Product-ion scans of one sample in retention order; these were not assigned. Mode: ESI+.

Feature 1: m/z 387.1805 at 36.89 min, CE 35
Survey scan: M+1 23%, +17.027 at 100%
(369.1428 m/z, 19)
(283.0310 m/z, 2)
(280.9758 m/z, 100)
(265.1781 m/z, 34)
(262.9865 m/z, 61)
(245.0446 m/z, 17)
(233.0007 m/z, 19)
(223.2205 m/z, 4)
(221.1449 m/z, 1)
(203.0858 m/z, 6)
(185.1018 m/z, 2)
(173.1016 m/z, 1)
(157.1772 m/z, 2)
(145.0676 m/z, 12)
(137.0730 m/z, 9)
(127.0359 m/z, 41)
(119.0923 m/z, 33)

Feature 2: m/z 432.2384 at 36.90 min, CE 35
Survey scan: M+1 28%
(387.0754 m/z, 100)
(369.1668 m/z, 7)
(281.0805 m/z, 9)
(267.0222 m/z, 5)
(265.0786 m/z, 1)
(263.1496 m/z, 3)

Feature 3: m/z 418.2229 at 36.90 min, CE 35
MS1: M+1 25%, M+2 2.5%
(387.0536 m/z, 100)
(369.1571 m/z, 5)
(281.1035 m/z, 7)
(266.9462 m/z, 3)
(265.2205 m/z, 1)
(263.1106 m/z, 2)
(127.1649 m/z, 1)

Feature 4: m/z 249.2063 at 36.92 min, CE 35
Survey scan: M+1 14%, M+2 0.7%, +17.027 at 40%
(230.8883 m/z, 6)
(174.9356 m/z, 4)
(172.9462 m/z, 100)
(132.9993 m/z, 1)
(117.0015 m/z, 9)
(114.9637 m/z, 32)
(101.0635 m/z, 5)

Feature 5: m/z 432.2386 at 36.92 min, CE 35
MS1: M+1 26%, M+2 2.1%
(387.1010 m/z, 100)
(369.2484 m/z, 9)
(281.1609 m/z, 10)
(266.9898 m/z, 5)
(265.1968 m/z, 2)
(263.1085 m/z, 3)
(127.1608 m/z, 1)

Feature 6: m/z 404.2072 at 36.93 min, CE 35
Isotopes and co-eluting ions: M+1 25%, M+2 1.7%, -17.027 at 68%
(387.0705 m/z, 100)
(386.4278 m/z, 20)
(385.3264 m/z, 1)
(369.2064 m/z, 1)
(358.9909 m/z, 1)
(355.1230 m/z, 2)
(341.4222 m/z, 3)
(340.7932 m/z, 1)
(281.1227 m/z, 1)

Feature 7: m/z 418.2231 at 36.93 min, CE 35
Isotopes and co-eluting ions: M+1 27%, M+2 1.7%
(387.0744 m/z, 100)
(369.1584 m/z, 5)
(355.1653 m/z, 2)
(281.1143 m/z, 6)
(267.0133 m/z, 3)
(263.0795 m/z, 2)

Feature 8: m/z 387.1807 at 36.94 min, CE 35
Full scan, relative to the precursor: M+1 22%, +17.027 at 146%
(369.0800 m/z, 20)
(283.0467 m/z, 2)
(281.0352 m/z, 100)
(265.1310 m/z, 33)
(263.0771 m/z, 60)
(245.0536 m/z, 15)
(233.0273 m/z, 24)
(223.2161 m/z, 4)
(220.9877 m/z, 2)
(203.1591 m/z, 5)
(185.0008 m/z, 2)
(173.1308 m/z, 2)
(145.1191 m/z, 14)
(127.1087 m/z, 38)
(119.0889 m/z, 34)

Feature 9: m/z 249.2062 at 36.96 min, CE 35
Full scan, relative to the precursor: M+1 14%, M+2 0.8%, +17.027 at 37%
(231.2750 m/z, 3)
(175.1089 m/z, 4)
(172.9476 m/z, 100)
(115.1486 m/z, 28)
(101.0727 m/z, 5)

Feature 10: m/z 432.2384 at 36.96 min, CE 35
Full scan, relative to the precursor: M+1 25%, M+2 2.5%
(387.0431 m/z, 100)
(369.0878 m/z, 6)
(281.0338 m/z, 8)
(267.0620 m/z, 4)
(265.0996 m/z, 2)
(263.0804 m/z, 3)
(127.0732 m/z, 1)

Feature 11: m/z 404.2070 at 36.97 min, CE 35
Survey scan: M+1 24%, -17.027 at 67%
(386.9841 m/z, 100)
(369.1872 m/z, 2)
(359.0547 m/z, 2)
(355.0950 m/z, 4)
(341.3845 m/z, 7)
(340.7582 m/z, 2)

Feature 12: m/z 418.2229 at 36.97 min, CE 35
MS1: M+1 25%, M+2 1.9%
(387.0015 m/z, 100)
(369.1582 m/z, 6)
(355.2701 m/z, 2)
(281.0817 m/z, 5)
(267.0916 m/z, 4)
(265.1372 m/z, 1)
(263.0246 m/z, 2)

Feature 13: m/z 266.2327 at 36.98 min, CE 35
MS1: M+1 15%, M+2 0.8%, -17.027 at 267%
(251.0846 m/z, 4)
(249.0358 m/z, 100)
(238.2630 m/z, 3)
(224.0877 m/z, 1)
(221.2732 m/z, 1)
(206.1550 m/z, 1)
(195.0799 m/z, 1)

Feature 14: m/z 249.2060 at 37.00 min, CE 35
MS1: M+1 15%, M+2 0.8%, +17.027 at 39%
(231.0509 m/z, 5)
(175.0110 m/z, 5)
(172.9648 m/z, 100)
(133.0571 m/z, 1)
(116.9786 m/z, 8)
(115.0357 m/z, 28)
(101.0325 m/z, 5)

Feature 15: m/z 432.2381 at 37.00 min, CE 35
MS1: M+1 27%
(387.0249 m/z, 100)
(369.1955 m/z, 7)
(281.1374 m/z, 9)
(267.1648 m/z, 4)
(265.1720 m/z, 2)
(263.0856 m/z, 2)
(127.1233 m/z, 1)

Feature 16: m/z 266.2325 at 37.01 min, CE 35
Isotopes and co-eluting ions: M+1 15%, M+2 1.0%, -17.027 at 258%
(250.8867 m/z, 3)
(249.8986 m/z, 2)
(248.9627 m/z, 100)
(238.1033 m/z, 5)
(235.1692 m/z, 2)
(225.1315 m/z, 1)
(221.2022 m/z, 3)
(219.9788 m/z, 2)
(177.1700 m/z, 1)

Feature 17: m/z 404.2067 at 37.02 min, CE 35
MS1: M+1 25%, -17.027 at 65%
(387.1007 m/z, 100)
(386.2107 m/z, 11)
(385.1620 m/z, 1)
(373.1096 m/z, 1)
(372.3928 m/z, 1)
(369.1808 m/z, 1)
(368.0427 m/z, 1)
(359.1647 m/z, 4)
(358.1457 m/z, 2)
(355.1310 m/z, 14)
(341.2036 m/z, 22)
(337.1418 m/z, 2)
(323.2968 m/z, 2)

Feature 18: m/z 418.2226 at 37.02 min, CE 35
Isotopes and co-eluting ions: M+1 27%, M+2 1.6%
(400.1148 m/z, 2)
(387.0296 m/z, 100)
(369.2873 m/z, 5)
(355.2820 m/z, 9)
(337.2885 m/z, 2)
(280.9987 m/z, 7)
(266.9087 m/z, 5)
(265.0637 m/z, 2)
(263.2081 m/z, 2)

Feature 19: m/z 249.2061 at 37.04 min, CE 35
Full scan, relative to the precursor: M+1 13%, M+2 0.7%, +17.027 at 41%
(230.9122 m/z, 6)
(207.1100 m/z, 1)
(174.9851 m/z, 5)
(172.9663 m/z, 100)
(117.0219 m/z, 10)
(114.9982 m/z, 26)
(101.0590 m/z, 5)

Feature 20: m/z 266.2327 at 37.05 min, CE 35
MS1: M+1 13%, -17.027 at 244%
(263.1231 m/z, 2)
(251.0029 m/z, 4)
(249.1564 m/z, 100)
(238.0309 m/z, 2)
(230.1610 m/z, 1)
(219.9716 m/z, 1)
(203.2176 m/z, 3)

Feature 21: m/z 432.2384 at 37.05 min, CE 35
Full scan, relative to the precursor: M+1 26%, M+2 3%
(414.4896 m/z, 2)
(387.0845 m/z, 100)
(386.4386 m/z, 13)
(369.2555 m/z, 7)
(281.0771 m/z, 8)
(267.0600 m/z, 4)
(265.2123 m/z, 2)
(263.1621 m/z, 3)

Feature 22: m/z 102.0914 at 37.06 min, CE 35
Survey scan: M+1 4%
(98.9167 m/z, 19)
(84.9366 m/z, 100)
(57.9788 m/z, 6)

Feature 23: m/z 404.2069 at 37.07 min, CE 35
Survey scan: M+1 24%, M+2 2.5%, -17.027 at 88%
(387.1006 m/z, 100)
(386.2814 m/z, 13)
(385.1348 m/z, 2)
(372.7722 m/z, 2)
(369.0964 m/z, 2)
(362.9908 m/z, 3)
(359.1415 m/z, 8)
(355.1954 m/z, 27)
(344.6880 m/z, 2)
(341.2081 m/z, 56)
(337.1122 m/z, 5)
(323.3201 m/z, 1)
(281.0862 m/z, 2)
(271.0031 m/z, 2)
(269.2353 m/z, 1)
(225.8828 m/z, 1)

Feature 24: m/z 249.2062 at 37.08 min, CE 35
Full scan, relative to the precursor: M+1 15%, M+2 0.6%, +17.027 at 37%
(231.1740 m/z, 7)
(207.0017 m/z, 2)
(191.1054 m/z, 1)
(175.0466 m/z, 7)
(173.0866 m/z, 100)
(133.0731 m/z, 1)
(117.0641 m/z, 14)
(114.9410 m/z, 41)
(101.1017 m/z, 6)

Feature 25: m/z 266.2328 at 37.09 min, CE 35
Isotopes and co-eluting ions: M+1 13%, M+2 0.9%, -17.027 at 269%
(251.0547 m/z, 5)
(250.2791 m/z, 4)
(249.0372 m/z, 100)
(248.2427 m/z, 22)
(245.0948 m/z, 1)
(238.1190 m/z, 8)
(230.1508 m/z, 2)
(225.1776 m/z, 2)
(224.0623 m/z, 2)
(208.0699 m/z, 2)
(192.2053 m/z, 1)
(123.0020 m/z, 1)
(95.0637 m/z, 2)

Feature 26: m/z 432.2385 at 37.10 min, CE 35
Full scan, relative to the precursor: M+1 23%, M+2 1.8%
(414.2791 m/z, 2)
(387.0327 m/z, 100)
(369.1628 m/z, 4)
(281.0710 m/z, 7)
(266.9788 m/z, 3)
(265.2362 m/z, 1)
(263.1453 m/z, 2)

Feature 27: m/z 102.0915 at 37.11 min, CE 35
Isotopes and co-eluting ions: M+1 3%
(99.1019 m/z, 10)
(89.8628 m/z, 100)
(85.0899 m/z, 27)
(83.9143 m/z, 10)
(56.0862 m/z, 3)

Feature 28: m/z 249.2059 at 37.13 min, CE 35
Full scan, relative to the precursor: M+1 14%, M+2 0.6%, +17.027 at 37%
(230.9984 m/z, 6)
(207.1180 m/z, 2)
(174.9881 m/z, 8)
(173.0823 m/z, 100)
(135.0948 m/z, 1)
(132.9895 m/z, 1)
(117.0646 m/z, 13)
(114.9307 m/z, 36)

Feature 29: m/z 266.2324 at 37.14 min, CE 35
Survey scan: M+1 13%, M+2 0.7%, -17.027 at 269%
(257.2465 m/z, 6)
(250.9213 m/z, 12)
(249.9537 m/z, 1)
(249.1015 m/z, 100)
(245.1593 m/z, 1)
(243.9788 m/z, 1)
(237.2880 m/z, 3)
(234.8853 m/z, 2)
(224.1968 m/z, 2)
(221.9775 m/z, 1)
(205.8013 m/z, 2)
(149.9377 m/z, 1)
(148.9830 m/z, 2)
(147.1177 m/z, 1)

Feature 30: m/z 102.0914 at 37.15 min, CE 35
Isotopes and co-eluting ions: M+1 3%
(90.4645 m/z, 34)
(89.8199 m/z, 5)
(85.1865 m/z, 2)
(81.5947 m/z, 100)
(74.1889 m/z, 6)
(60.1601 m/z, 60)

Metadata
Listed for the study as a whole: Physcomitrium patens, blank sample
MS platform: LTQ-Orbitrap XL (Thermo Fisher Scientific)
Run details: organism: Physcomitrium patens; tissue: gametophore; treatment: 18O treatment; strain: Gransden
Project: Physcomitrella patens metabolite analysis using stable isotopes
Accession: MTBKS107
